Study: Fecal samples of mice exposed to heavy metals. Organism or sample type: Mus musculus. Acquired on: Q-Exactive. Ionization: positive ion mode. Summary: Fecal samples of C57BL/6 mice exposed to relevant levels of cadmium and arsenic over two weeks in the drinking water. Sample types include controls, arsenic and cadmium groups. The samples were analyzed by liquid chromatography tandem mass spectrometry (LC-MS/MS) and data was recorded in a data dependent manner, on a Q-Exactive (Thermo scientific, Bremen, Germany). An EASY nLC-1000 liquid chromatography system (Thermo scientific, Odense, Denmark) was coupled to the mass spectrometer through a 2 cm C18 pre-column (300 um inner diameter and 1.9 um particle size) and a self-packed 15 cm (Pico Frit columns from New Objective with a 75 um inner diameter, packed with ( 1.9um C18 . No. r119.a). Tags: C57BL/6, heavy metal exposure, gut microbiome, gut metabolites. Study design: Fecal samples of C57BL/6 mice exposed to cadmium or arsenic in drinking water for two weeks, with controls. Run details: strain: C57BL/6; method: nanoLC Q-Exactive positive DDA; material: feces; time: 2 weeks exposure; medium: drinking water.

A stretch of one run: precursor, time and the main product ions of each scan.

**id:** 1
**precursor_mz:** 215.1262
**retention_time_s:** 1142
m/z         intensidad
=======================
67.055      10
121.029     12
123.081     8
215.126     100

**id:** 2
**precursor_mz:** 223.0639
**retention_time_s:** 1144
m/z         intensidad
=======================
149.024     100
177.054     23
218.896     17
223.063     18

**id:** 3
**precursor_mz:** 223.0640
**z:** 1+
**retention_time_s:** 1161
m/z         intensidad
=======================
69.071      13
92.112      13
149.024     100
177.055     19

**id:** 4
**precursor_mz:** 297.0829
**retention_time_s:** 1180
m/z         intensidad
=======================
57.071      85
67.055      51
69.071      98
71.087      38
71.943      38
83.086      47
85.102      51
95.086      100
97.102      65
109.102     84
123.117     54
279.231     54
283.030     68

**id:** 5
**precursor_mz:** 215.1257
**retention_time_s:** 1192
m/z         intensidad
=======================
55.962      4
121.029     7
123.081     8
203.881     5
215.126     100

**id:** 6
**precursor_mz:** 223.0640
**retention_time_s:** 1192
m/z         intensidad
=======================
93.070      17
117.926     14
149.024     100
177.056     21
223.064     85

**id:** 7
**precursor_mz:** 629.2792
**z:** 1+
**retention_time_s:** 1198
m/z         intensidad
=======================
62.009      6
98.985      12
126.022     16
159.889     7
251.047     36
289.781     7
307.242     14
324.973     9
329.653     7
335.235     12
418.424     9
460.250     8
478.263     100
496.277     9
